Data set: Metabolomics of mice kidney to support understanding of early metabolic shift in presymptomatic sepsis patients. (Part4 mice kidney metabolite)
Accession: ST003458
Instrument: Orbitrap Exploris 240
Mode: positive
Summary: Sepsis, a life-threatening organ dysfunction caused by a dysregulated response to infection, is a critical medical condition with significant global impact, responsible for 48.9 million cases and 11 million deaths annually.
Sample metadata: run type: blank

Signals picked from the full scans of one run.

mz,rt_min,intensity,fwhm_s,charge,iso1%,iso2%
454.374,10.27,1.0e5,4,-,-,-
380.337,10.27,7.6e4,24,-,-,-
361.222,10.27,7.3e4,22,-,-,-
285.206,10.27,6.4e4,12,-,-,-
119.085,10.27,6.1e4,11,-,-,-
80.948,10.27,6.1e4,8,-,-,-
203.053,10.27,6.0e4,13,-,-,-
311.295,10.28,1.5e5,8,-,-,-
394.214,10.28,1.2e5,3,-,-,-
401.128,10.28,1.2e5,3,-,-,-
410.348,10.28,1.0e5,3,-,-,-
197.117,10.28,6.4e4,17,-,-,-
193.159,10.28,6.1e4,12,-,-,-
782.570,10.29,1.3e5,82,-,-,-
135.080,10.29,9.4e4,3,-,-,-
281.210,10.29,8.6e4,18,-,-,-
67.054,10.29,6.9e4,24,-,-,-
93.070,10.29,6.6e4,11,-,-,-
193.122,10.29,6.2e4,5,-,-,-
287.269,10.29,6.1e4,22,-,-,-
207.174,10.29,6.0e4,9,-,-,-
283.263,10.30,3.9e5,249,-,-,-
352.246,10.30,1.8e5,4,-,-,-
305.269,10.30,1.7e5,5,-,-,-
265.253,10.30,8.4e4,30,-,-,-
135.117,10.30,8.2e4,39,-,-,-
323.256,10.30,6.5e4,5,-,-,-
153.127,10.30,6.1e4,23,-,-,-
278.247,10.31,8.9e4,27,-,-,-
225.185,10.31,8.1e4,32,-,-,-
440.268,10.31,6.2e4,6,-,-,-
634.453,10.31,6.0e4,3,-,-,-
527.403,10.32,1.9e5,15,2,60,-
502.840,10.32,1.9e5,3,-,-,-
281.912,10.32,1.7e5,8,-,-,-
481.818,10.32,1.2e5,3,-,-,-
345.257,10.32,9.4e4,3,-,-,-
136.989,10.32,8.6e4,18,-,-,-
323.916,10.32,8.2e4,63,-,-,-
187.133,10.32,7.7e4,21,-,-,-
213.160,10.32,7.6e4,7,-,-,-
154.123,10.32,6.6e4,7,-,-,-
614.484,10.32,6.0e4,6,-,-,-
590.427,10.32,5.8e4,5,-,-,-
206.988,10.32,5.6e4,8,-,-,-
399.272,10.33,1.1e5,7,-,-,-
284.267,10.33,9.0e4,51,-,-,-
287.149,10.33,8.5e4,78,-,-,-
258.215,10.33,8.2e4,118,-,-,-
144.983,10.33,7.5e4,16,-,-,-
394.353,10.33,7.1e4,6,-,-,-
414.270,10.33,7.1e4,7,-,-,-
653.908,10.33,7.1e4,9,-,-,-
172.170,10.33,6.7e4,5,-,-,-
233.175,10.33,6.6e4,9,-,-,-
472.781,10.33,5.8e4,9,-,-,-
225.110,10.33,5.5e4,9,-,-,-
197.154,10.35,7.2e4,11,-,-,-
546.401,10.35,6.4e4,5,-,-,-
623.388,10.35,5.9e4,9,-,-,-
289.274,10.36,8.1e4,13,-,-,-
427.378,10.36,7.3e4,14,-,-,-
566.571,10.36,5.4e4,4,-,-,-
609.882,10.37,7.0e4,14,-,-,-
207.159,10.37,6.9e4,12,-,-,-
158.964,10.37,6.0e4,3,-,-,-
142.086,10.37,5.1e4,3,-,-,-
265.216,10.38,6.5e4,19,-,-,-
109.065,10.39,8.5e4,75,-,-,-
187.096,10.39,4.7e4,7,-,-,-
760.464,10.40,1.0e5,11,-,-,-
183.138,10.40,1.0e5,26,-,-,-
463.343,10.40,9.7e4,14,-,-,-
196.126,10.40,5.5e4,5,-,-,-
239.126,10.40,5.2e4,9,-,-,-
471.236,10.41,3.1e5,5,-,-,-
444.299,10.41,2.3e5,5,-,-,-
532.711,10.41,7.0e4,37,-,-,-
783.573,10.41,7.0e4,7,-,-,-
139.075,10.41,6.3e4,7,-,-,-
355.287,10.41,5.3e4,8,-,-,-
191.143,10.41,5.1e4,5,-,-,-
364.342,10.42,3.6e5,5,1,24,-
449.254,10.42,1.6e5,5,-,-,-
347.316,10.42,1.1e5,4,-,-,-
321.240,10.42,9.3e4,4,-,-,-
601.375,10.42,6.9e4,15,-,-,-
269.137,10.42,5.2e4,7,-,-,-
119.086,10.42,5.1e4,5,-,-,-
80.948,10.42,5.0e4,3,-,-,-
487.211,10.43,1.2e5,3,-,-,-
716.437,10.43,8.0e4,34,-,-,-
369.384,10.43,7.9e4,11,-,-,-
70.065,10.43,7.6e4,53,-,-,-
150.112,10.43,7.0e4,28,-,-,-
361.222,10.43,6.1e4,7,-,-,-
221.117,10.44,9.0e4,93,-,-,-
469.296,10.44,6.3e4,13,-,-,-
331.889,10.44,5.5e4,3,-,-,-
355.070,10.46,9.8e4,3,-,-,-
587.868,10.46,9.2e4,26,-,-,-
157.084,10.46,6.0e4,15,-,-,-
88.022,10.46,5.9e4,16,-,-,-
307.262,10.46,5.8e4,5,-,-,-
403.128,10.47,1.8e5,5,-,-,-
672.411,10.47,7.1e4,5,-,-,-
313.311,10.47,6.7e4,4,-,-,-
89.085,10.48,7.7e4,63,-,-,-
70.073,10.48,7.2e4,19,-,-,-
397.304,10.48,6.3e4,3,-,-,-
776.574,10.49,1.4e5,16,-,-,-
440.869,10.49,1.1e5,116,-,-,-
369.240,10.49,5.3e4,5,-,-,-
213.160,10.50,7.6e4,5,-,-,-
320.921,10.50,5.7e4,7,-,-,-
315.253,10.50,5.4e4,7,-,-,-
228.232,10.51,4.3e5,5,-,-,-
733.551,10.51,8.7e4,9,-,-,-
653.407,10.51,7.0e4,10,-,-,-
229.143,10.51,5.3e4,5,-,-,-
314.269,10.52,1.9e5,5,-,-,-
294.866,10.52,7.5e4,41,-,-,-
440.268,10.52,7.2e4,7,-,-,-
207.174,10.52,5.5e4,3,-,-,-
689.525,10.53,1.4e5,6,-,-,-
183.138,10.53,7.4e4,30,-,-,-
472.780,10.53,7.2e4,13,-,-,-
142.086,10.53,6.1e4,4,-,-,-
350.327,10.54,6.7e4,6,-,-,-
196.126,10.54,6.1e4,9,-,-,-
644.495,10.55,4.6e5,6,1,45,-
515.263,10.55,2.1e5,5,-,-,-
505.390,10.55,1.8e5,21,-,-,-
531.237,10.55,9.5e4,3,-,-,-
564.359,10.55,9.4e4,30,-,-,-
469.329,10.55,8.2e4,24,-,-,-
391.342,10.55,7.6e4,3,-,-,-
158.964,10.55,6.5e4,3,-,-,-
422.311,10.55,6.2e4,15,-,-,-
687.442,10.55,5.8e4,9,-,-,-
332.292,10.55,5.3e4,4,-,-,-
408.368,10.56,4.8e5,5,1,29,-
493.281,10.56,1.7e5,5,-,-,-
279.232,10.56,1.6e5,18,-,-,-
261.221,10.56,7.0e4,5,-,-,-
608.385,10.56,6.9e4,14,-,-,-
315.134,10.56,6.5e4,18,-,-,-
168.102,10.58,5.2e4,8,-,-,-
469.296,10.59,9.6e4,10,-,-,-
134.959,10.59,8.4e4,31,-,-,-
394.316,10.59,8.2e4,3,-,-,-
119.085,10.59,8.1e4,15,-,-,-
670.233,10.59,6.9e4,30,-,-,-
343.296,10.59,6.4e4,23,-,-,-
313.310,10.59,5.9e4,5,-,-,-
250.086,10.60,3.0e5,5,-,-,-
384.194,10.60,1.4e5,5,-,-,-
143.107,10.60,7.3e4,22,-,-,-
223.206,10.60,7.0e4,4,-,-,-
285.279,10.60,6.9e4,5,-,-,-
172.170,10.60,6.0e4,12,-,-,-
256.300,10.60,5.2e4,5,-,-,-
379.238,10.61,4.5e5,5,1,31,-
362.212,10.61,1.8e5,5,-,-,-
337.272,10.61,9.2e4,111,-,-,-
111.080,10.61,8.9e4,84,-,-,-
307.261,10.61,7.3e4,12,-,-,-
263.199,10.61,6.0e4,3,-,-,-
187.096,10.61,5.9e4,13,-,-,-
288.290,10.61,5.7e4,5,-,-,-
135.080,10.62,1.2e5,9,-,-,-
535.335,10.62,1.2e5,92,-,-,-
505.892,10.62,1.1e5,4,-,-,-
457.401,10.62,9.6e4,3,-,-,-
572.453,10.62,8.4e4,4,-,-,-
99.080,10.62,8.3e4,40,-,-,-
173.117,10.63,2.3e5,10,-,-,-
694.496,10.63,2.1e5,95,-,-,-
361.306,10.63,1.7e5,4,-,-,-
441.330,10.63,1.3e5,15,-,-,-
277.180,10.63,9.2e4,99,-,-,-
804.490,10.63,8.5e4,33,-,-,-
684.203,10.63,7.5e4,11,-,-,-
103.075,10.63,7.2e4,30,-,-,-
637.469,10.63,6.9e4,4,-,-,-
328.012,10.63,5.8e4,8,-,-,-
188.128,10.64,2.6e5,5,-,-,-
341.209,10.64,2.1e5,4,-,-,-
352.246,10.64,1.6e5,5,-,-,-
67.054,10.64,6.4e4,5,-,-,-
207.174,10.64,6.1e4,6,-,-,-
165.112,10.64,5.3e4,3,-,-,-
479.371,10.65,9.4e4,81,-,-,-
187.133,10.65,8.8e4,13,-,-,-
142.123,10.65,8.6e4,5,-,-,-
215.126,10.65,7.6e4,39,-,-,-
158.118,10.65,6.8e4,3,-,-,-
97.101,10.66,8.8e4,80,-,-,-
548.453,10.66,8.2e4,6,-,-,-
199.133,10.66,6.0e4,30,-,-,-
